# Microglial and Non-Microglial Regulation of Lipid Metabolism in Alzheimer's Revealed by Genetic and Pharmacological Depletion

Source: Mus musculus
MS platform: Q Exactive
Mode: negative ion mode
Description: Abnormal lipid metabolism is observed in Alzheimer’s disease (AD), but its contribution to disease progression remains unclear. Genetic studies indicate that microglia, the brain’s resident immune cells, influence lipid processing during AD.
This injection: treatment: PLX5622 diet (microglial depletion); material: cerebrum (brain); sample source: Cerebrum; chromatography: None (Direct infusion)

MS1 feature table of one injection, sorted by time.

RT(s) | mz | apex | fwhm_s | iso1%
94 | 858.926 | 9.2e3 | 4 | -
94 | 714.370 | 8.5e3 | 3 | -
96 | 758.932 | 1.2e4 | 4 | -
96 | 893.441 | 1.2e4 | 5 | -
96 | 802.956 | 1.1e4 | 3 | -
96 | 740.425 | 1.0e4 | 8 | -
96 | 827.942 | 9.2e3 | 2 | -
97 | 711.531 | 1.3e4 | 5 | -
97 | 831.535 | 1.2e4 | 9 | -
97 | 860.541 | 1.0e4 | 3 | -
97 | 686.855 | 1.0e4 | 6 | -
97 | 975.831 | 1.3e4 | 12 | -
97 | 623.526 | 1.2e4 | 18 | -
97 | 605.246 | 1.2e4 | 4 | -
97 | 729.542 | 1.1e4 | 5 | -
97 | 581.432 | 1.1e4 | 5 | -
97 | 617.329 | 9.0e3 | 5 | -
98 | 856.928 | 1.3e4 | 5 | -
98 | 570.339 | 9.0e3 | 8 | -
98 | 776.547 | 1.2e4 | 5 | -
98 | 777.509 | 1.1e4 | 5 | -
98 | 754.440 | 9.7e3 | 2 | -
100 | 733.413 | 1.2e4 | 7 | -
101 | 584.949 | 1.3e4 | 6 | -
101 | 944.802 | 1.2e4 | 4 | -
101 | 599.319 | 9.3e3 | 4 | -
103 | 671.463 | 1.2e4 | 6 | -
103 | 877.624 | 1.2e4 | 6 | -
103 | 600.530 | 1.1e4 | 7 | -
103 | 594.288 | 1.1e4 | 4 | -
104 | 732.479 | 1.1e4 | 6 | -
104 | 826.549 | 1.1e4 | 10 | -
104 | 894.940 | 1.1e4 | 4 | -
105 | 558.312 | 1.3e4 | 6 | -
106 | 771.429 | 1.3e4 | 7 | -
106 | 861.231 | 1.2e4 | 9 | -
106 | 827.517 | 1.2e4 | 4 | -
106 | 949.504 | 1.2e4 | 5 | -
106 | 861.942 | 1.1e4 | 4 | -
106 | 573.329 | 1.1e4 | 3 | -
106 | 725.433 | 1.1e4 | 5 | -
106 | 590.949 | 1.0e4 | 9 | -
107 | 660.386 | 1.2e4 | 5 | -
109 | 666.441 | 1.3e4 | 16 | -
109 | 613.300 | 1.2e4 | 6 | -
109 | 587.500 | 1.1e4 | 6 | -
110 | 727.526 | 1.3e4 | 4 | -
111 | 744.951 | 1.1e4 | 5 | -
111 | 671.463 | 1.2e4 | 4 | -
111 | 588.322 | 1.1e4 | 5 | -
112 | 860.635 | 1.2e4 | 4 | -
112 | 572.498 | 1.1e4 | 8 | -
115 | 954.839 | 1.2e4 | 3 | -
115 | 660.386 | 1.2e4 | 4 | -
116 | 798.644 | 1.3e4 | 4 | -
116 | 787.394 | 1.3e4 | 9 | -
116 | 889.559 | 1.3e4 | 17 | -
116 | 580.279 | 1.3e4 | 8 | -
116 | 666.441 | 1.2e4 | 4 | -
116 | 599.362 | 1.1e4 | 8 | -
116 | 599.319 | 1.1e4 | 5 | -
116 | 692.529 | 1.2e4 | 5 | -
116 | 813.581 | 1.1e4 | 3 | -
118 | 961.936 | 1.1e4 | 5 | -
120 | 746.468 | 1.3e4 | 4 | -
120 | 746.485 | 1.3e4 | 5 | -
120 | 617.330 | 1.1e4 | 4 | -
120 | 925.923 | 9.6e3 | 6 | -
120 | 560.959 | 1.2e4 | 4 | -
120 | 908.534 | 1.2e4 | 3 | -
121 | 886.938 | 1.1e4 | 5 | -
121 | 711.475 | 1.2e4 | 7 | -
121 | 659.275 | 1.1e4 | 5 | -
122 | 819.534 | 1.3e4 | 3 | -
122 | 570.339 | 1.1e4 | 5 | -
122 | 747.495 | 1.1e4 | 5 | -
122 | 959.786 | 1.1e4 | 5 | -
122 | 752.006 | 1.0e4 | 6 | -
124 | 558.312 | 1.1e4 | 4 | -
124 | 875.926 | 1.0e4 | 5 | -
125 | 588.492 | 1.1e4 | 4 | -
125 | 625.942 | 1.2e4 | 4 | -
125 | 871.947 | 1.1e4 | 5 | -
125 | 654.289 | 8.8e3 | 6 | -
126 | 643.446 | 9.8e3 | 5 | -
126 | 939.833 | 9.1e3 | 7 | -
128 | 571.109 | 9.3e3 | 5 | -
129 | 595.282 | 1.1e4 | 6 | -
129 | 607.224 | 8.6e3 | 3 | -
129 | 693.522 | 8.5e3 | 5 | -
129 | 718.958 | 7.6e3 | 6 | -
129 | 696.263 | 7.6e3 | 4 | -
130 | 771.529 | 1.3e4 | 13 | -
130 | 659.536 | 1.3e4 | 7 | -
130 | 798.441 | 1.2e4 | 8 | -
130 | 894.445 | 1.2e4 | 5 | 56
130 | 587.216 | 1.2e4 | 6 | -
130 | 677.250 | 1.2e4 | 6 | -
130 | 771.429 | 1.2e4 | 18 | -
130 | 923.453 | 1.2e4 | 6 | -
130 | 621.354 | 1.2e4 | 5 | -
130 | 620.960 | 1.1e4 | 6 | -
130 | 792.527 | 1.1e4 | 6 | -
130 | 754.440 | 1.1e4 | 9 | -
130 | 821.564 | 1.1e4 | 6 | -
130 | 635.339 | 1.1e4 | 6 | -
130 | 670.274 | 1.1e4 | 5 | -
130 | 605.227 | 1.0e4 | 6 | -
130 | 943.416 | 1.0e4 | 6 | -
130 | 866.544 | 1.0e4 | 6 | -
130 | 869.514 | 9.8e3 | 5 | -
130 | 668.305 | 9.7e3 | 5 | -
130 | 771.360 | 9.6e3 | 6 | -
130 | 800.497 | 9.2e3 | 6 | -
130 | 846.557 | 8.9e3 | 5 | -
130 | 575.442 | 8.8e3 | 6 | -
130 | 582.276 | 8.8e3 | 6 | -
130 | 566.440 | 8.2e3 | 3 | -
130 | 552.973 | 7.3e3 | 4 | -
130 | 570.304 | 1.2e4 | 6 | -
130 | 784.441 | 1.2e4 | 10 | -
130 | 556.315 | 1.2e4 | 7 | -
130 | 602.969 | 1.1e4 | 6 | 87
130 | 607.360 | 1.1e4 | 5 | -
130 | 566.236 | 1.0e4 | 5 | -
130 | 741.165 | 9.8e3 | 6 | -
130 | 684.956 | 9.5e3 | 5 | -
130 | 864.435 | 8.6e3 | 5 | -
130 | 767.428 | 8.5e3 | 6 | -
131 | 913.578 | 1.2e4 | 12 | -
131 | 834.946 | 9.9e3 | 6 | -
131 | 587.499 | 9.6e3 | 8 | -
131 | 843.548 | 1.3e4 | 4 | -
131 | 558.331 | 1.3e4 | 6 | -
131 | 581.432 | 1.2e4 | 6 | -
131 | 674.555 | 1.1e4 | 5 | -
131 | 649.277 | 1.1e4 | 6 | -
131 | 960.787 | 1.0e4 | 4 | -
133 | 721.334 | 1.2e4 | 4 | -
133 | 565.115 | 8.9e3 | 6 | -
133 | 701.529 | 8.7e3 | 6 | -
133 | 856.535 | 7.5e3 | 5 | -
134 | 966.849 | 1.0e4 | 6 | -
134 | 787.394 | 8.9e3 | 5 | -
135 | 790.936 | 1.0e4 | 10 | -
135 | 573.491 | 1.0e4 | 5 | -
135 | 848.635 | 9.0e3 | 3 | -
136 | 572.498 | 1.2e4 | 9 | -
136 | 654.288 | 7.0e3 | 5 | -
137 | 627.558 | 9.5e3 | 4 | -
137 | 874.605 | 8.1e3 | 2 | -
138 | 960.786 | 1.1e4 | 9 | -
138 | 846.556 | 1.0e4 | 4 | -
138 | 895.438 | 9.9e3 | 3 | -
138 | 631.505 | 9.7e3 | 6 | -
138 | 824.497 | 9.1e3 | 4 | -
138 | 767.428 | 8.4e3 | 4 | -
138 | 843.548 | 7.8e3 | 4 | -
138 | 807.369 | 7.6e3 | 7 | -
138 | 671.511 | 7.2e3 | 3 | -
138 | 557.250 | 7.1e3 | 4 | -
138 | 657.520 | 6.8e3 | 6 | -
138 | 589.213 | 6.6e3 | 8 | -
138 | 590.949 | 9.5e3 | 31 | -
138 | 980.517 | 9.3e3 | 16 | -
139 | 839.504 | 1.0e4 | 9 | -
139 | 869.563 | 8.6e3 | 5 | -
139 | 554.968 | 8.5e3 | 4 | -
139 | 752.846 | 9.0e3 | 3 | -
139 | 869.514 | 8.9e3 | 8 | -
139 | 601.524 | 6.5e3 | 5 | -
140 | 892.642 | 1.2e4 | 9 | -
140 | 717.525 | 1.0e4 | 19 | -
140 | 876.584 | 9.5e3 | 15 | -
140 | 894.941 | 9.3e3 | 12 | -
140 | 625.942 | 8.8e3 | 8 | -
140 | 863.655 | 9.9e3 | 10 | -
140 | 795.231 | 9.2e3 | 7 | -
140 | 636.332 | 9.2e3 | 10 | -
141 | 944.420 | 8.8e3 | 4 | -
141 | 843.529 | 8.0e3 | 6 | -
141 | 784.441 | 9.3e3 | 12 | -
142 | 709.941 | 1.0e4 | 21 | -
142 | 994.527 | 1.0e4 | 9 | -
142 | 989.776 | 9.8e3 | 8 | -
142 | 950.507 | 9.2e3 | 5 | -
142 | 597.427 | 6.1e3 | 4 | -
142 | 893.619 | 1.2e4 | 7 | -
142 | 751.503 | 1.2e4 | 5 | -
142 | 701.529 | 1.1e4 | 4 | -
142 | 961.936 | 1.1e4 | 12 | -
142 | 856.928 | 1.0e4 | 10 | -
146 | 652.966 | 9.2e3 | 10 | -
146 | 654.961 | 7.3e3 | 7 | -
147 | 862.551 | 1.2e4 | 12 | -
147 | 861.592 | 1.1e4 | 5 | -
147 | 786.563 | 1.0e4 | 15 | -
147 | 745.556 | 9.7e3 | 4 | -
147 | 772.985 | 9.0e3 | 3 | -
147 | 785.550 | 8.9e3 | 6 | -
